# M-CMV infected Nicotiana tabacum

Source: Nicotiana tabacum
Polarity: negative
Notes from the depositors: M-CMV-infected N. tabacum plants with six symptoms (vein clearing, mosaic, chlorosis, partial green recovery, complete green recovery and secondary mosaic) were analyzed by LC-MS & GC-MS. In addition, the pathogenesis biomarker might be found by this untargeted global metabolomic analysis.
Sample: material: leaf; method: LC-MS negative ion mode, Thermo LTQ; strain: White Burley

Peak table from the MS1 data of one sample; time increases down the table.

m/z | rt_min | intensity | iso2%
271.3 | 6.12 | 1.8e3 | -
198.3 | 6.12 | 1.8e3 | -
697.0 | 6.12 | 1.8e3 | -
126.1 | 6.12 | 1.8e3 | -
553.5 | 6.12 | 1.6e3 | -
891.2 | 6.12 | 1.6e3 | -
686.0 | 6.12 | 1.5e3 | -
408.8 | 6.12 | 1.3e3 | -
231.1 | 6.12 | 1.3e3 | -
349.5 | 6.12 | 1.2e3 | -
382.5 | 6.12 | 1.2e3 | -
757.6 | 6.12 | 1.2e3 | -
585.7 | 6.12 | 1.0e3 | -
367.4 | 6.13 | 3.5e3 | -
411.6 | 6.13 | 2.9e3 | -
609.1 | 6.13 | 1.5e3 | -
897.6 | 6.13 | 1.5e3 | -
705.2 | 6.13 | 1.3e3 | -
681.5 | 6.13 | 3.0e3 | -
392.5 | 6.13 | 3.0e3 | -
877.7 | 6.13 | 2.3e3 | -
954.9 | 6.13 | 2.3e3 | -
864.2 | 6.13 | 1.9e3 | -
928.7 | 6.13 | 1.8e3 | -
368.5 | 6.13 | 1.6e3 | -
398.1 | 6.13 | 1.5e3 | -
803.8 | 6.13 | 1.3e3 | -
364.6 | 6.13 | 7.2e2 | -
409.5 | 6.14 | 4.5e3 | -
328.6 | 6.14 | 4.5e3 | -
682.7 | 6.14 | 3.5e3 | -
536.6 | 6.14 | 3.2e3 | -
424.6 | 6.14 | 2.6e3 | -
686.7 | 6.14 | 2.0e3 | -
369.5 | 6.14 | 1.8e3 | -
935.5 | 6.14 | 1.7e3 | -
265.2 | 6.14 | 1.6e3 | -
753.7 | 6.14 | 1.4e3 | -
705.7 | 6.14 | 1.4e3 | -
494.6 | 6.14 | 1.2e3 | -
148.1 | 6.15 | 2.1e3 | -
182.2 | 6.15 | 2.0e3 | -
174.0 | 6.15 | 1.8e3 | -
597.5 | 6.15 | 1.4e3 | -
960.7 | 6.15 | 1.3e3 | -
291.4 | 6.15 | 1.1e3 | -
895.7 | 6.15 | 1.1e3 | -
925.3 | 6.15 | 1.1e3 | -
452.7 | 6.16 | 2.2e3 | -
429.2 | 6.16 | 1.5e3 | -
725.7 | 6.16 | 1.3e3 | -
795.7 | 6.16 | 1.3e3 | -
462.7 | 6.16 | 1.3e3 | -
704.8 | 6.16 | 1.2e3 | -
376.3 | 6.16 | 1.1e3 | -
750.7 | 6.16 | 1.0e3 | -
233.2 | 6.16 | 9.6e2 | -
315.3 | 6.16 | 9.0e2 | -
974.0 | 6.16 | 8.4e2 | -
393.1 | 6.16 | 3.7e3 | -
505.4 | 6.16 | 2.7e3 | -
746.9 | 6.16 | 2.4e3 | -
270.4 | 6.16 | 1.8e3 | -
623.8 | 6.16 | 1.5e3 | -
713.7 | 6.16 | 1.4e3 | -
203.1 | 6.16 | 1.3e3 | -
823.3 | 6.16 | 1.2e3 | -
154.1 | 6.16 | 1.1e3 | -
212.3 | 6.16 | 1.1e3 | -
852.0 | 6.16 | 7.3e2 | -
111.2 | 6.17 | 2.8e3 | -
889.2 | 6.17 | 2.6e3 | -
464.2 | 6.17 | 2.2e3 | -
384.9 | 6.17 | 1.9e3 | -
465.0 | 6.17 | 1.9e3 | -
489.4 | 6.17 | 1.5e3 | -
733.7 | 6.17 | 1.3e3 | -
765.7 | 6.17 | 1.2e3 | -
496.6 | 6.17 | 1.2e3 | -
969.8 | 6.17 | 9.7e2 | -
479.6 | 6.17 | 9.6e2 | -
927.1 | 6.17 | 8.5e2 | -
696.6 | 6.18 | 3.8e3 | -
407.8 | 6.18 | 3.3e3 | -
723.6 | 6.18 | 2.7e3 | -
656.8 | 6.18 | 2.7e3 | -
641.7 | 6.18 | 2.5e3 | -
681.0 | 6.18 | 2.3e3 | -
731.0 | 6.18 | 2.1e3 | -
777.7 | 6.18 | 1.9e3 | -
642.8 | 6.18 | 1.8e3 | -
931.3 | 6.18 | 1.8e3 | -
624.9 | 6.18 | 1.7e3 | -
943.1 | 6.18 | 1.6e3 | -
493.5 | 6.18 | 9.3e2 | -
509.3 | 6.18 | 8.9e2 | -
326.6 | 6.18 | 8.7e2 | -
217.1 | 6.18 | 8.5e2 | -
652.6 | 6.18 | 8.0e2 | -
355.1 | 6.18 | 3.3e3 | -
775.7 | 6.18 | 3.1e3 | -
691.8 | 6.18 | 2.1e3 | -
688.0 | 6.18 | 1.9e3 | -
388.4 | 6.18 | 1.3e3 | -
591.7 | 6.18 | 1.3e3 | -
892.1 | 6.18 | 1.2e3 | -
780.6 | 6.18 | 1.1e3 | -
907.5 | 6.18 | 1.1e3 | -
482.5 | 6.18 | 1.1e3 | -
941.5 | 6.18 | 1.0e3 | -
485.5 | 6.18 | 9.3e2 | -
280.4 | 6.19 | 2.7e3 | -
794.8 | 6.19 | 2.2e3 | -
955.2 | 6.19 | 2.1e3 | -
640.1 | 6.19 | 1.8e3 | -
929.9 | 6.19 | 1.7e3 | -
653.9 | 6.19 | 1.3e3 | -
856.0 | 6.19 | 1.3e3 | -
901.9 | 6.19 | 1.3e3 | -
856.6 | 6.19 | 1.2e3 | -
944.8 | 6.19 | 1.1e3 | -
628.6 | 6.19 | 1.0e3 | -
749.1 | 6.19 | 1.0e3 | -
878.6 | 6.19 | 9.6e2 | -
771.9 | 6.19 | 9.5e2 | -
323.4 | 6.19 | 9.1e2 | -
267.3 | 6.19 | 8.4e2 | -
863.2 | 6.20 | 5.2e3 | -
695.6 | 6.20 | 5.1e3 | -
858.5 | 6.20 | 4.8e3 | -
711.5 | 6.20 | 2.2e3 | -
640.6 | 6.20 | 2.0e3 | -
870.2 | 6.20 | 1.9e3 | -
702.7 | 6.20 | 1.8e3 | -
816.8 | 6.20 | 1.5e3 | -
703.8 | 6.20 | 1.5e3 | -
535.7 | 6.20 | 1.3e3 | -
386.6 | 6.20 | 1.3e3 | -
361.5 | 6.20 | 1.2e3 | -
564.7 | 6.20 | 8.7e2 | -
369.3 | 6.20 | 8.6e2 | -
549.7 | 6.20 | 8.0e2 | -
758.0 | 6.20 | 7.9e2 | -
709.4 | 6.21 | 4.4e3 | -
507.0 | 6.21 | 3.9e3 | -
763.6 | 6.21 | 3.9e3 | -
934.0 | 6.21 | 2.2e3 | -
754.8 | 6.21 | 1.6e3 | -
690.7 | 6.21 | 1.5e3 | -
538.6 | 6.21 | 9.3e2 | -
693.6 | 6.22 | 4.2e3 | -
818.2 | 6.22 | 3.2e3 | -
594.9 | 6.22 | 2.8e3 | -
87.9 | 6.22 | 2.0e3 | -
836.9 | 6.22 | 1.7e3 | -
904.1 | 6.22 | 1.7e3 | -
895.5 | 6.22 | 1.4e3 | -
353.2 | 6.22 | 1.4e3 | -
804.8 | 6.22 | 1.2e3 | -
782.7 | 6.22 | 1.1e3 | -
208.2 | 6.22 | 1.1e3 | -
948.9 | 6.22 | 8.7e2 | -
515.4 | 6.22 | 8.4e2 | -
338.7 | 6.22 | 7.3e2 | -
682.0 | 6.22 | 2.2e3 | -
390.7 | 6.22 | 1.5e3 | -
749.6 | 6.22 | 1.0e3 | -
956.9 | 6.22 | 9.6e2 | -
917.1 | 6.22 | 8.7e2 | -
796.8 | 6.22 | 7.2e2 | -
912.4 | 6.23 | 4.3e3 | -
664.1 | 6.23 | 2.6e3 | -
815.8 | 6.23 | 2.0e3 | -
935.3 | 6.23 | 1.9e3 | -
398.6 | 6.23 | 1.7e3 | -
463.6 | 6.23 | 1.7e3 | -
337.5 | 6.23 | 1.6e3 | -
407.5 | 6.23 | 1.5e3 | -
898.4 | 6.23 | 1.3e3 | -
925.7 | 6.23 | 1.1e3 | -
824.5 | 6.23 | 1.0e3 | -
391.7 | 6.23 | 9.1e2 | -
679.5 | 6.23 | 8.5e2 | -
755.9 | 6.23 | 7.1e2 | -
230.0 | 6.23 | 6.7e2 | -
181.1 | 6.24 | 2.2e3 | -
397.6 | 6.24 | 1.6e3 | -
931.8 | 6.24 | 1.4e3 | -
963.7 | 6.24 | 1.1e3 | -
820.4 | 6.25 | 3.9e3 | -
393.1 | 6.25 | 2.9e3 | -
172.2 | 6.25 | 2.8e3 | -
817.8 | 6.25 | 1.9e3 | -
864.4 | 6.25 | 1.8e3 | -
534.9 | 6.25 | 1.3e3 | -
802.8 | 6.25 | 1.2e3 | -
327.4 | 6.25 | 1.0e3 | -
765.0 | 6.25 | 9.8e2 | -
950.4 | 6.25 | 7.4e2 | -
784.8 | 6.25 | 7.2e2 | -
